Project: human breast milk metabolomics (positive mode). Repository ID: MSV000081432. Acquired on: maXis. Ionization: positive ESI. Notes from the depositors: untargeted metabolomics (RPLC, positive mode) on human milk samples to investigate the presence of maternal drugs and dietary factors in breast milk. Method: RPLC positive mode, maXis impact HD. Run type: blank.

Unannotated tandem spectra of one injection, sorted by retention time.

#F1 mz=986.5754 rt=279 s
129.1032	100
328.1475	71
142.0852	52
110.0722	48
315.1823	39
201.0882	37
120.0846	37
159.0815	29
84.0819	29
240.1335	28

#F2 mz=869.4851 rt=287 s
129.1024	100
257.1096	39
120.0810	39
328.1503	35
187.1445	30
171.1149	28
114.0935	25
159.0952	24
110.0720	24
173.1276	22

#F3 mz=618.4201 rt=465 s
540.0043	100
558.0104	71
477.9926	50
455.9891	46
413.9732	46
475.9984	35
415.9858	34
388.8473	33
394.0544	33
177.1120	32

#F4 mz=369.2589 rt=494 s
369.2625	100
147.1253	19
324.3284	19
184.8972	15
157.0384	15
165.1134	14
132.9991	13
222.1217	13
214.1395	12
107.0848	12

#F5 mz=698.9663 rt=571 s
698.9638	100
87.0478	38
164.9638	25
117.1112	23
226.9504	23
90.9780	23
319.2282	22
78.0473	21
351.0837	21
429.3053	21

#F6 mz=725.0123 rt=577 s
87.0462	100
704.4760	44
365.1214	33
203.1327	31
319.2191	30
163.0096	27
101.0972	25
457.2794	22
326.8181	21
108.0897	21

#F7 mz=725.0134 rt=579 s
87.0468	100
203.1336	90
200.1254	51
417.2463	44
319.2140	40
117.0928	39
287.1860	31
488.7841	30
108.0879	29
475.3062	28

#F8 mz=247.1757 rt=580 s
124.0916	100
148.0946	44
107.0667	37
125.0932	17
83.0630	15
166.1184	11
149.1152	10
101.0640	10
165.1190	10
149.0923	9

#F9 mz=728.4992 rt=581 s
728.5023	100
184.0828	92
87.0487	79
704.4897	55
533.3416	46
364.2798	40
590.7465	37
145.0961	37
133.0014	36
439.0945	33

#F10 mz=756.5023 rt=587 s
756.5015	100
87.0473	41
184.0767	16
350.8065	13
302.2130	12
537.9512	12
488.3474	12
570.7419	11
101.0962	11
417.2635	11

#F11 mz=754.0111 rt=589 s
200.1183	100
87.0468	91
203.1288	83
175.1368	55
590.3550	49
379.8453	47
226.9566	43
319.2111	42
533.3344	41
709.4486	39

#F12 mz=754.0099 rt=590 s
203.1294	100
87.0444	95
157.1211	76
341.1880	69
117.0888	67
649.4215	66
284.8116	61
733.4817	61
254.1028	58
158.9652	55

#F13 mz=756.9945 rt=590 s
757.0007	100
87.0460	36
574.3588	17
184.0737	17
733.4841	16
254.1091	14
233.9104	13
123.9388	12
418.4397	12
369.7860	12

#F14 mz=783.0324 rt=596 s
87.0444	100
203.1272	60
319.2117	56
175.1321	54
261.1714	45
117.0901	43
200.1189	37
762.5023	34
341.1966	30
365.0993	28

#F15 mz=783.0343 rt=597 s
203.1262	100
117.0891	86
87.0445	76
200.1202	61
417.2448	51
429.2767	47
184.0765	43
765.5076	41
88.0500	37
650.4307	37

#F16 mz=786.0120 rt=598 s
786.0159	100
184.0732	28
200.1286	19
399.2342	18
226.9542	18
87.0461	17
285.8167	16
762.4973	16
475.2926	15
145.0863	14

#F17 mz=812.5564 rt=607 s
87.0442	100
203.1273	60
200.1218	41
216.9250	40
117.0890	34
175.1337	34
115.0744	33
359.2090	32
475.2904	32
341.1998	31

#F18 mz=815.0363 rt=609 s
815.0345	100
791.5215	20
87.0470	17
341.1924	14
117.0888	14
707.4499	13
203.1312	11
417.2401	10
457.2722	9
262.1728	9

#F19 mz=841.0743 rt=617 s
203.1273	100
87.0452	91
233.1754	58
261.1713	53
200.1238	47
204.1288	46
417.2393	44
158.1214	39
359.2178	36
99.0839	32

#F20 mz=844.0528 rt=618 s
844.0560	100
87.0449	19
820.5438	13
216.9311	12
203.1288	9
99.0818	8
341.1913	7
583.3567	7
192.9448	6
200.1170	6

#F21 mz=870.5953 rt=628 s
200.1234	100
203.1285	80
87.0459	59
117.0916	47
319.2137	36
262.1719	34
291.2179	32
158.9653	31
316.7020	26
533.3311	23

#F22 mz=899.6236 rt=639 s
87.0448	100
203.1306	69
226.9544	51
899.6300	51
175.1362	49
200.1241	48
261.1649	47
533.3570	41
204.1332	38
319.2058	38

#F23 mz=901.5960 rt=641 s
901.5933	100
203.1308	44
287.1838	37
87.0427	35
899.6290	28
157.1233	28
319.2039	27
233.1765	25
707.4515	21
882.5585	21

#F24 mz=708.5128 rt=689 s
495.2644	100
551.3298	89
607.3915	68
663.4527	40
552.3289	35
496.2701	35
664.4526	26
439.2083	26
608.3959	26
609.3880	21

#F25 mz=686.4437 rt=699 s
686.4427	100
87.0452	32
145.0954	30
203.1273	30
394.2379	30
90.9473	27
200.1197	26
683.4182	24
226.9506	23
443.2612	22

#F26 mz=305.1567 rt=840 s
305.1560	100
77.0426	9
232.1192	9
193.1190	9
196.0137	8
107.9712	8
262.1212	8
285.0795	8
112.0765	8
113.9021	8
